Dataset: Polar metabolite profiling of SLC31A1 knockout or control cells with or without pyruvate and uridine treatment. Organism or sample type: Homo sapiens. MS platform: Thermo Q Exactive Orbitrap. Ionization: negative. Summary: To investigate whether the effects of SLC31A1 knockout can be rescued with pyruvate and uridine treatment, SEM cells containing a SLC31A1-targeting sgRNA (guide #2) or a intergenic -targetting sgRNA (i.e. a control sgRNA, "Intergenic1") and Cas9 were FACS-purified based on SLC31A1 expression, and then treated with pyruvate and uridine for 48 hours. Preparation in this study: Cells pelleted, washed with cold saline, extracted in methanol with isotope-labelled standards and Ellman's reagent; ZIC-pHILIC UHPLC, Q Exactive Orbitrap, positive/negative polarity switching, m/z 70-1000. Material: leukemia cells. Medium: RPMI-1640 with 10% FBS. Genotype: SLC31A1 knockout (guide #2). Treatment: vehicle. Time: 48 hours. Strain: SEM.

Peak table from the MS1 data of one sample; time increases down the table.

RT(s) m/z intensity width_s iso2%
589 355.052 1.2e5 16 -
589 421.100 1.0e5 4 -
589 266.060 1.0e5 13 -
589 272.089 9.1e4 4 -
590 339.057 1.6e6 15 -
590 390.037 9.1e5 16 -
590 78.959 5.6e5 12 -
590 147.024 5.0e5 10 -
590 129.014 3.2e5 9 -
590 148.994 2.3e5 105 -
590 146.981 1.9e5 16 -
590 128.980 1.5e5 15 -
590 129.030 1.5e5 47 -
590 128.007 1.2e5 16 -
590 158.925 1.2e5 6 -
590 246.975 1.1e5 9 -
590 448.994 1.0e5 13 -
590 446.075 8.4e4 13 -
590 930.088 8.0e4 7 -
590 123.056 7.6e4 6 -
591 410.047 1.3e6 15 -
591 443.014 5.9e5 14 9
591 425.004 5.2e5 15 -
591 365.054 4.8e5 12 -
591 347.042 3.9e5 19 -
591 421.073 3.6e5 15 -
591 617.033 2.1e5 12 -
591 635.047 1.3e5 22 -
591 599.019 1.3e5 13 -
591 393.037 9.5e4 10 -
591 636.061 8.8e4 10 -
592 257.982 8.7e5 3 -
592 191.029 4.4e5 22 -
592 533.066 2.1e5 8 -
592 259.985 1.7e5 4 -
592 89.013 1.4e5 13 -
592 481.039 1.3e5 11 -
592 405.029 1.3e5 30 -
592 520.990 1.2e5 8 -
592 152.035 1.2e5 6 -
